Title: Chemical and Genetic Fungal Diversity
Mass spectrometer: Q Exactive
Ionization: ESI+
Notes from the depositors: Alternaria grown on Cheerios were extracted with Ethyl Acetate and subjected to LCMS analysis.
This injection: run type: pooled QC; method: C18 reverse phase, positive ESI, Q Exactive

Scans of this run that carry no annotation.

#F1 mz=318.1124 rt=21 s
254.069 : 11; 272.080 : 100; 273.083 : 7; 277.054 : 4; 278.050 : 22;
290.091 : 31; 295.096 : 5

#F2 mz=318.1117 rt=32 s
229.074 : 4; 254.069 : 11; 272.080 : 100; 273.085 : 8; 278.049 : 14;
290.091 : 32; 295.097 : 6

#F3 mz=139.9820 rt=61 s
74.096 : 8; 80.945 : 9; 81.033 : 3; 95.049 : 4; 95.085 : 3;
97.065 : 4; 98.955 : 5; 115.970 : 4; 116.966 : 100; 117.966 : 6;
121.028 : 8; 139.982 : 68

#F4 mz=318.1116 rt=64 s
236.059 : 4; 254.069 : 11; 272.080 : 100; 273.084 : 6; 277.054 : 3;
278.050 : 20; 290.091 : 32; 295.097 : 6

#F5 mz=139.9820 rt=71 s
74.096 : 9; 80.945 : 8; 93.070 : 3; 95.085 : 3; 97.065 : 5;
98.955 : 5; 115.970 : 4; 116.966 : 100; 117.966 : 6; 121.028 : 7;
139.982 : 68

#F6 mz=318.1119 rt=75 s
229.075 : 4; 236.060 : 3; 254.070 : 12; 272.080 : 100; 273.082 : 6;
278.049 : 19; 290.091 : 30; 295.096 : 5

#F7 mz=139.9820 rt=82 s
56.965 : 3; 74.096 : 8; 80.945 : 7; 81.033 : 3; 95.085 : 3;
97.065 : 4; 98.955 : 5; 115.970 : 3; 116.966 : 100; 117.966 : 6;
121.028 : 7; 139.982 : 67

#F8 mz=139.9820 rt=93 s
74.096 : 8; 80.945 : 8; 97.065 : 5; 98.955 : 5; 115.970 : 4;
116.966 : 100; 117.966 : 5; 121.028 : 6; 139.982 : 68

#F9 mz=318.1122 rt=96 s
236.059 : 4; 254.069 : 9; 272.080 : 100; 273.083 : 5; 278.050 : 17;
290.091 : 36; 295.096 : 8; 296.061 : 3

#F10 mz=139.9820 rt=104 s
74.096 : 8; 80.945 : 7; 81.033 : 3; 97.065 : 4; 98.955 : 4;
115.970 : 4; 116.966 : 100; 117.966 : 6; 121.028 : 6; 139.982 : 69

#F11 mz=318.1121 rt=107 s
236.060 : 3; 254.069 : 10; 272.080 : 100; 273.083 : 6; 277.055 : 3;
278.050 : 20; 290.091 : 33; 295.096 : 7

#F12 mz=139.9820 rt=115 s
74.096 : 9; 80.945 : 8; 81.033 : 4; 95.049 : 4; 95.085 : 3;
97.065 : 4; 98.955 : 4; 115.970 : 4; 116.966 : 100; 117.966 : 6;
121.028 : 7; 139.982 : 67

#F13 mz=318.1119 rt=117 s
236.058 : 4; 254.069 : 11; 272.080 : 100; 273.083 : 6; 278.049 : 18;
290.090 : 31; 295.095 : 9

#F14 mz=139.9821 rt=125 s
74.096 : 10; 80.945 : 8; 81.033 : 4; 93.070 : 3; 95.049 : 3;
95.085 : 4; 97.065 : 5; 98.955 : 5; 115.970 : 5; 116.966 : 100;
117.966 : 6; 121.028 : 8; 139.982 : 70

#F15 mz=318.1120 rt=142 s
102.091 : 4; 229.074 : 4; 254.069 : 12; 272.080 : 100; 273.084 : 6;
278.050 : 9; 290.091 : 32; 295.096 : 8

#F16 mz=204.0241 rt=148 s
69.034 : 3; 69.963 : 3; 80.945 : 3; 116.966 : 9; 138.986 : 3;
139.982 : 100; 140.982 : 5; 161.060 : 4; 162.998 : 9; 187.075 : 3

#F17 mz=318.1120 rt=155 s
102.091 : 7; 229.074 : 4; 231.064 : 3; 236.059 : 3; 254.069 : 11;
272.080 : 100; 273.083 : 7; 278.050 : 9; 290.091 : 35; 295.095 : 12

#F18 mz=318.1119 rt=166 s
102.091 : 4; 254.069 : 11; 272.080 : 100; 273.084 : 7; 278.048 : 7;
290.090 : 33; 295.096 : 12

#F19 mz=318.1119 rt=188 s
236.059 : 3; 254.069 : 9; 272.080 : 100; 273.083 : 7; 278.050 : 5;
290.090 : 28; 295.097 : 12

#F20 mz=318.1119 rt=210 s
229.074 : 4; 236.060 : 3; 254.069 : 13; 272.080 : 100; 273.083 : 6;
277.140 : 3; 278.049 : 4; 290.091 : 29; 295.096 : 11

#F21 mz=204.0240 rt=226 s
80.945 : 3; 116.966 : 9; 138.985 : 4; 139.982 : 100; 140.981 : 6;
162.998 : 10

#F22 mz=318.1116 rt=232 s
229.074 : 4; 254.069 : 12; 272.080 : 100; 273.084 : 7; 290.091 : 32;
295.096 : 14

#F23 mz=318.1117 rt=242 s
236.059 : 3; 254.069 : 10; 272.080 : 100; 273.083 : 5; 277.105 : 4;
290.090 : 31; 295.095 : 12

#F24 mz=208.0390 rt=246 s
84.960 : 100; 102.970 : 26; 120.081 : 6; 120.981 : 12; 125.986 : 21;
135.044 : 3; 143.997 : 60; 162.007 : 9; 167.012 : 14; 167.977 : 5;
185.987 : 6

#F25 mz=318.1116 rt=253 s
229.075 : 3; 236.060 : 3; 254.069 : 10; 272.080 : 100; 273.083 : 5;
290.091 : 34; 295.096 : 19

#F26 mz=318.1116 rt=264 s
236.059 : 4; 254.068 : 11; 272.080 : 100; 273.083 : 6; 277.086 : 4;
287.018 : 3; 290.091 : 35; 295.096 : 24; 313.107 : 4; 318.113 : 4

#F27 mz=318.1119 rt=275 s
236.060 : 3; 254.069 : 10; 272.080 : 100; 273.083 : 7; 277.085 : 4;
287.018 : 23; 290.091 : 31; 295.096 : 22; 305.030 : 6

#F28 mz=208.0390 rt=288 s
84.959 : 100; 102.970 : 24; 120.080 : 5; 120.981 : 13; 125.986 : 21;
143.996 : 61; 151.039 : 3; 162.007 : 8; 167.012 : 19

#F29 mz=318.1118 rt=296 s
236.059 : 4; 254.069 : 11; 272.080 : 100; 273.082 : 7; 277.085 : 3;
287.019 : 5; 290.091 : 34; 295.096 : 23

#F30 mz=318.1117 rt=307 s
60.045 : 3; 236.059 : 3; 254.069 : 12; 272.080 : 100; 273.084 : 7;
277.088 : 4; 287.018 : 4; 290.091 : 29; 295.096 : 26; 313.106 : 4;
318.113 : 4

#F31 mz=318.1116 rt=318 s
60.045 : 3; 236.056 : 4; 254.069 : 13; 272.080 : 100; 273.083 : 6;
277.089 : 4; 290.091 : 28; 295.096 : 29; 313.108 : 4; 318.112 : 5

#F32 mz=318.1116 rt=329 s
60.045 : 6; 229.075 : 4; 236.059 : 3; 254.070 : 12; 272.080 : 100;
273.084 : 6; 277.088 : 6; 278.174 : 3; 290.091 : 34; 295.095 : 26;
313.107 : 5; 318.112 : 6

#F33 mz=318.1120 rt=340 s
60.045 : 9; 236.060 : 3; 246.088 : 4; 254.069 : 14; 272.080 : 100;
273.085 : 6; 277.090 : 6; 278.175 : 5; 290.091 : 33; 295.096 : 29;
296.099 : 4; 301.143 : 4; 313.105 : 4; 318.113 : 5

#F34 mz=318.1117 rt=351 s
60.044 : 12; 229.074 : 3; 236.059 : 4; 254.070 : 10; 272.080 : 100;
273.083 : 6; 277.086 : 4; 278.175 : 4; 290.091 : 31; 295.096 : 27;
313.107 : 3; 318.112 : 9

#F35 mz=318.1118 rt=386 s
60.044 : 8; 254.069 : 10; 272.080 : 100; 273.083 : 7; 277.086 : 4;
278.174 : 12; 290.090 : 29; 295.096 : 30; 313.107 : 6; 318.113 : 9

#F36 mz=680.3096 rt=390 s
189.127 : 6; 270.042 : 9; 288.052 : 7; 364.071 : 8; 371.259 : 5;
412.156 : 35; 420.128 : 5; 421.142 : 8; 438.144 : 11; 440.186 : 6;
442.199 : 6; 465.130 : 100; 466.133 : 11; 483.205 : 9; 512.207 : 6;
524.955 : 5; 550.008 : 5; 609.260 : 68; 610.267 : 9; 637.292 : 19;
658.928 : 5; 680.307 : 20

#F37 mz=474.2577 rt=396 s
62.982 : 9; 77.969 : 3; 171.998 : 1; 173.006 : 5; 190.084 : 7;
198.985 : 4; 214.081 : 4; 214.107 : 8; 229.068 : 24; 241.068 : 5;
273.058 : 24; 394.273 : 1; 403.206 : 2; 404.216 : 4; 412.282 : 5;
430.231 : 6; 430.292 : 2; 432.175 : 15; 433.176 : 10; 434.266 : 2;
456.248 : 8; 474.258 : 100

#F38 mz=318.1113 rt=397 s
60.045 : 10; 155.070 : 4; 236.059 : 5; 254.069 : 13; 272.080 : 100;
273.083 : 7; 277.086 : 5; 278.174 : 19; 290.091 : 31; 295.096 : 30;
313.105 : 6; 318.113 : 5

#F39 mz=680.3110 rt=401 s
66.968 : 4; 175.148 : 5; 288.052 : 8; 305.264 : 4; 311.042 : 4;
336.077 : 9; 364.071 : 5; 392.065 : 4; 412.155 : 26; 413.160 : 6;
421.063 : 4; 421.143 : 5; 438.143 : 8; 440.188 : 7; 442.202 : 8;
463.150 : 6; 465.130 : 100; 466.135 : 15; 609.260 : 52; 610.263 : 7;
637.290 : 21; 680.310 : 21

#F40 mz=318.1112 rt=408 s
60.045 : 11; 254.069 : 11; 272.080 : 100; 273.083 : 8; 277.086 : 6;
278.175 : 32; 290.091 : 32; 295.096 : 33; 301.143 : 3; 318.113 : 6

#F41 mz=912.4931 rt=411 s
229.067 : 13; 288.052 : 13; 408.124 : 14; 410.139 : 19; 412.156 : 79;
413.161 : 14; 430.166 : 22; 460.242 : 100; 461.244 : 43; 474.258 : 82;
475.261 : 37; 483.207 : 14; 484.213 : 87; 485.215 : 17; 501.216 : 26;
502.225 : 53; 525.238 : 24; 697.312 : 24; 841.442 : 34; 842.447 : 13;
869.467 : 14; 912.496 : 42

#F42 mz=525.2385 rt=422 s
104.106 : 7; 184.073 : 21; 242.046 : 6; 254.047 : 17; 270.041 : 39;
288.053 : 35; 293.055 : 8; 392.129 : 9; 408.127 : 26; 410.140 : 54;
411.151 : 5; 412.155 : 100; 413.159 : 18; 426.138 : 12; 428.152 : 7;
430.164 : 24; 453.183 : 8; 466.201 : 5; 484.213 : 42; 501.226 : 5;
502.225 : 41; 525.239 : 43

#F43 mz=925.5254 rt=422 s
229.068 : 13; 241.068 : 4; 273.058 : 12; 404.216 : 3; 430.230 : 3;
456.247 : 5; 474.258 : 100; 475.261 : 15

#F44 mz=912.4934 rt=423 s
229.068 : 13; 410.139 : 23; 412.156 : 83; 413.159 : 12; 430.169 : 19;
440.188 : 16; 453.182 : 12; 460.242 : 69; 461.246 : 23; 465.131 : 13;
474.258 : 78; 475.262 : 26; 484.214 : 100; 485.221 : 17; 501.218 : 25;
502.223 : 69; 525.240 : 30; 609.296 : 13; 697.308 : 16; 769.388 : 15;
841.439 : 35; 912.491 : 45

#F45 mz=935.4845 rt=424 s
236.089 : 87; 237.092 : 3; 380.219 : 66; 381.224 : 5; 434.137 : 3;
434.265 : 29; 435.146 : 5; 452.277 : 4; 484.213 : 3; 506.196 : 3;
507.206 : 6; 508.210 : 3; 524.207 : 18; 542.992 : 3; 565.229 : 4;
671.460 : 3; 675.306 : 4; 793.365 : 4; 863.425 : 3; 864.432 : 5;
917.466 : 10; 935.484 : 100

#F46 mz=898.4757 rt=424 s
69.917 : 20; 396.184 : 21; 398.141 : 51; 412.157 : 41; 414.194 : 18;
432.204 : 28; 450.220 : 31; 468.241 : 61; 469.245 : 20; 470.196 : 48;
484.213 : 47; 486.251 : 100; 487.256 : 30; 488.206 : 32; 502.228 : 22;
504.263 : 29; 509.268 : 52; 510.272 : 18; 511.225 : 15; 827.429 : 26;
880.516 : 17; 898.475 : 22

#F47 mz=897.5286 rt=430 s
286.095 : 5; 396.184 : 16; 398.141 : 7; 414.195 : 13; 432.205 : 25;
450.218 : 21; 455.221 : 9; 468.241 : 45; 469.247 : 6; 470.199 : 8;
484.212 : 5; 486.252 : 100; 487.257 : 13; 491.255 : 7; 504.263 : 29;
509.268 : 39; 510.270 : 6; 681.342 : 6; 827.424 : 6; 879.516 : 31;
880.517 : 9; 897.526 : 19

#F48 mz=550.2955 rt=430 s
116.002 : 10; 134.013 : 9; 296.095 : 18; 392.150 : 8; 394.169 : 28;
396.185 : 54; 410.164 : 21; 412.178 : 14; 414.194 : 43; 428.172 : 9;
432.205 : 72; 433.208 : 11; 437.209 : 11; 450.215 : 53; 455.219 : 26;
468.241 : 21; 486.252 : 100; 487.257 : 14; 504.262 : 47; 509.268 : 55;
510.272 : 11; 527.278 : 12

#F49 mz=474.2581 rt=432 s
62.982 : 8; 77.969 : 2; 171.998 : 2; 173.006 : 4; 190.084 : 6;
214.081 : 3; 214.107 : 1; 229.068 : 21; 230.071 : 1; 241.068 : 6;
268.127 : 1; 273.058 : 20; 274.061 : 1; 402.201 : 2; 403.208 : 2;
404.216 : 4; 430.232 : 5; 432.175 : 2; 433.176 : 1; 456.248 : 6;
457.250 : 1; 474.258 : 100

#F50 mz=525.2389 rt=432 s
104.107 : 10; 184.073 : 16; 242.048 : 9; 254.047 : 14; 260.057 : 7;
270.042 : 34; 288.053 : 40; 293.057 : 10; 408.126 : 31; 410.141 : 47;
411.153 : 11; 412.156 : 100; 413.160 : 16; 426.135 : 19; 428.152 : 19;
430.168 : 25; 453.183 : 11; 466.204 : 9; 484.213 : 46; 485.217 : 8;
502.225 : 50; 525.240 : 41

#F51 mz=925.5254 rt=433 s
229.068 : 12; 241.068 : 3; 273.058 : 12; 404.215 : 3; 430.231 : 4;
456.248 : 5; 474.258 : 100; 475.261 : 15

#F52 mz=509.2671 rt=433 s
116.002 : 8; 296.094 : 8; 394.168 : 11; 396.185 : 47; 410.161 : 11;
412.176 : 8; 414.192 : 37; 428.174 : 6; 432.205 : 47; 433.208 : 6;
436.712 : 5; 450.214 : 37; 455.220 : 12; 468.242 : 24; 486.252 : 100;
487.256 : 9; 504.262 : 40; 504.327 : 7; 505.259 : 5; 509.270 : 57

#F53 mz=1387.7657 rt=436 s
236.089 : 27; 380.218 : 27; 381.222 : 5; 434.265 : 10; 435.142 : 3;
435.269 : 3; 474.258 : 11; 475.259 : 3; 507.202 : 3; 524.206 : 9;
793.350 : 4; 863.424 : 6; 864.430 : 7; 865.430 : 3; 917.471 : 7;
918.469 : 4; 934.488 : 4; 935.482 : 100; 936.485 : 67; 937.485 : 19

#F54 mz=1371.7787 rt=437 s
229.068 : 8; 236.089 : 10; 273.058 : 7; 380.218 : 13; 474.258 : 50;
475.261 : 14; 508.233 : 7; 659.329 : 3; 847.450 : 13; 848.453 : 8;
849.464 : 5; 901.496 : 3; 919.509 : 100; 920.511 : 62; 921.505 : 9;
935.483 : 3

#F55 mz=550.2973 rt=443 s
116.002 : 9; 134.012 : 5; 296.096 : 11; 394.169 : 18; 396.183 : 44;
410.165 : 17; 412.177 : 12; 414.194 : 42; 432.204 : 62; 437.208 : 9;
450.215 : 39; 455.222 : 18; 468.242 : 21; 473.227 : 9; 486.252 : 100;
487.255 : 12; 504.262 : 52; 505.264 : 10; 509.268 : 61; 510.271 : 8;
527.276 : 5; 550.289 : 8

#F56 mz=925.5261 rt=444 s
229.068 : 12; 273.058 : 11; 430.231 : 3; 456.247 : 4; 474.258 : 100;
475.261 : 14

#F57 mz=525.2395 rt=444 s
184.073 : 11; 242.048 : 10; 244.063 : 9; 254.048 : 13; 270.042 : 35;
287.055 : 8; 288.052 : 35; 293.057 : 12; 382.145 : 8; 408.124 : 38;
410.140 : 53; 411.157 : 11; 412.155 : 100; 413.161 : 13; 426.136 : 13;
428.151 : 18; 430.167 : 22; 442.132 : 10; 453.184 : 16; 484.213 : 42;
502.225 : 32; 525.241 : 35

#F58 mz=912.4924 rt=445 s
270.042 : 12; 288.052 : 14; 410.139 : 26; 412.156 : 90; 412.280 : 15;
413.160 : 15; 430.167 : 29; 440.188 : 14; 460.242 : 36; 461.246 : 14;
465.131 : 17; 474.259 : 37; 475.261 : 13; 483.208 : 15; 484.214 : 100;
485.218 : 19; 501.217 : 26; 502.224 : 57; 525.240 : 34; 697.313 : 17;
841.441 : 28; 912.492 : 30

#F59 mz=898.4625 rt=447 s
396.184 : 18; 398.140 : 49; 412.157 : 43; 432.205 : 36; 450.222 : 23;
468.240 : 54; 469.245 : 16; 470.197 : 49; 484.214 : 45; 486.252 : 100;
487.256 : 32; 488.207 : 35; 502.226 : 29; 504.262 : 34; 509.269 : 43;
510.274 : 18; 511.224 : 15; 525.240 : 15; 683.297 : 16; 827.425 : 43;
879.514 : 28; 880.520 : 25

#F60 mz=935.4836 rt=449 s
236.089 : 74; 237.093 : 3; 380.218 : 51; 381.221 : 9; 434.266 : 25;
435.146 : 3; 435.268 : 2; 452.277 : 3; 467.138 : 3; 484.210 : 3;
506.197 : 6; 507.205 : 6; 508.203 : 2; 524.208 : 22; 565.233 : 3;
675.304 : 3; 793.351 : 5; 863.419 : 6; 864.429 : 3; 917.476 : 6;
935.483 : 100

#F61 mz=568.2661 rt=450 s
170.154 : 6; 201.163 : 23; 287.029 : 100; 296.063 : 12; 382.127 : 6;
387.167 : 6; 399.133 : 11; 400.140 : 7; 410.125 : 15; 412.139 : 25;
413.148 : 47; 414.154 : 21; 415.163 : 76; 416.170 : 14; 428.135 : 14;
432.165 : 6; 448.198 : 17; 456.193 : 23; 486.210 : 30; 504.222 : 27;
522.239 : 6; 527.239 : 30

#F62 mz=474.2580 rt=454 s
62.982 : 7; 77.969 : 2; 171.997 : 2; 173.006 : 5; 190.083 : 6;
214.081 : 4; 214.107 : 3; 229.068 : 25; 241.068 : 6; 268.128 : 2;
273.058 : 23; 274.062 : 2; 358.237 : 1; 402.199 : 2; 403.208 : 3;
404.216 : 4; 430.233 : 5; 432.175 : 2; 433.179 : 2; 456.247 : 7;
457.251 : 2; 474.258 : 100

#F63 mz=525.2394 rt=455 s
104.107 : 6; 184.073 : 5; 226.051 : 5; 242.047 : 6; 254.047 : 13;
270.042 : 37; 288.053 : 41; 293.058 : 6; 408.124 : 36; 410.141 : 56;
411.152 : 17; 412.155 : 100; 413.163 : 6; 426.135 : 15; 428.151 : 18;
430.166 : 17; 451.167 : 6; 453.183 : 16; 466.200 : 5; 484.214 : 42;
502.223 : 39; 525.240 : 38
